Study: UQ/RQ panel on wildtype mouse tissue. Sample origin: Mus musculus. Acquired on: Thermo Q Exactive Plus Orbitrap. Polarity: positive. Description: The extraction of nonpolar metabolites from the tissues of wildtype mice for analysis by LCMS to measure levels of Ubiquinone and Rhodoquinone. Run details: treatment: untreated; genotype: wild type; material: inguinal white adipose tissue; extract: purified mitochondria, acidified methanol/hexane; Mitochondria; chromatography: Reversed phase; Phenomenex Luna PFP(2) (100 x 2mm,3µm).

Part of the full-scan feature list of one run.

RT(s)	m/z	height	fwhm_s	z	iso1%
294	856.696	1.5e5	11	-	-
295	959.731	1.2e5	7	-	-
295	628.592	8.9e4	3	-	-
295	954.781	7.5e4	7	-	-
296	998.289	2.6e5	3	1	82
296	732.617	2.4e5	3	1	53
296	660.616	1.7e5	4	1	48
296	753.532	9.1e4	4	-	-
296	778.666	7.8e4	15	1	57
297	901.726	1.2e5	9	-	-
297	706.597	1.3e6	4	1	45
297	727.527	6.1e5	2	1	49
297	701.515	5.9e5	3	1	46
297	711.551	4.2e5	4	1	50
297	907.670	3.5e5	10	-	-
297	933.687	3.0e5	10	-	-
297	837.657	2.3e5	7	-	-
297	608.601	1.8e5	6	1	60
297	804.677	1.5e5	10	1	57
297	855.649	1.4e5	10	-	-
297	942.729	1.3e5	13	-	-
297	811.650	1.3e5	7	1	55
297	797.666	1.2e5	4	-	-
297	922.733	1.2e5	9	-	-
297	927.724	1.1e5	10	-	-
297	898.749	1.0e5	13	-	-
297	729.418	9.3e4	23	1	37
297	675.497	7.5e4	4	1	44
298	891.704	1.2e6	8	1	59
298	680.585	1.2e6	4	1	47
298	917.720	1.0e6	5	1	61
298	877.730	8.4e5	5	1	73
298	685.541	4.2e5	4	1	52
298	839.676	3.9e5	10	1	59
298	616.599	3.3e5	4	1	48
298	634.614	2.7e5	4	1	44
298	857.692	2.7e5	9	-	-
298	832.705	2.6e5	19	1	53
298	647.459	1.9e5	3	1	51
298	708.615	1.9e5	4	1	28
298	813.661	1.9e5	6	1	59
298	799.687	1.7e5	10	1	59
298	828.648	1.0e5	2	1	72
298	750.405	9.4e4	4	1	48
298	654.571	8.9e4	3	1	56
299	851.714	8.5e5	7	1	74
299	865.689	7.8e5	9	1	61
299	834.720	4.5e5	10	-	-
299	879.751	2.4e5	4	-	-
299	822.687	1.0e5	4	-	-
299	912.756	1.4e6	6	-	-
299	886.748	1.3e6	8	1	58
299	937.748	9.7e5	4	1	71
299	860.734	8.4e5	10	1	57
299	825.699	4.9e5	9	1	62
299	932.797	4.0e5	5	-	-
299	859.723	2.3e5	22	-	-
299	808.706	1.9e5	10	1	45
299	953.725	1.1e5	6	1	70
299	929.711	1.0e5	4	-	-
300	610.185	5.4e6	4	1	59
300	911.734	1.2e6	5	-	-
300	613.183	9.8e5	4	1	44
300	885.727	4.8e5	10	-	-
300	906.783	4.6e5	4	-	-
300	880.768	1.7e5	4	-	-
300	940.790	1.5e5	5	-	-
300	927.712	1.4e5	8	-	-
300	631.114	1.4e5	4	-	-
300	632.115	9.4e4	4	-	-
300	947.739	9.0e4	9	1	72
300	633.112	7.7e4	4	1	40
300	615.495	7.6e4	5	-	-
300	921.730	1.6e5	14	-	-
301	616.588	1.8e5	3	1	42
301	727.580	1.5e5	2	1	55
301	772.622	1.4e5	5	-	-
301	638.661	1.2e5	14	1	45
302	685.437	2.6e5	17	-	-
302	881.654	2.5e5	7	-	-
302	916.701	2.1e5	3	-	-
302	792.675	2.1e5	4	1	48
302	908.683	2.0e5	3	-	-
302	874.752	2.0e5	7	1	69
302	771.612	1.5e5	4	-	-
302	848.738	1.4e5	11	-	-
302	797.630	1.3e5	6	1	54
302	902.751	1.3e5	5	1	82
302	931.695	1.0e5	13	-	-
302	928.756	9.9e4	6	-	-
302	740.645	9.0e4	5	1	58
302	674.632	7.7e4	5	-	-
302	610.627	3.5e5	15	1	41
302	936.756	2.8e5	14	-	-
302	766.657	2.3e5	5	1	50
302	900.763	1.7e5	7	-	-
302	901.753	1.4e5	5	-	-
302	612.611	1.1e5	41	-	-
302	813.677	9.2e4	8	-	-
302	957.681	7.6e4	6	-	-
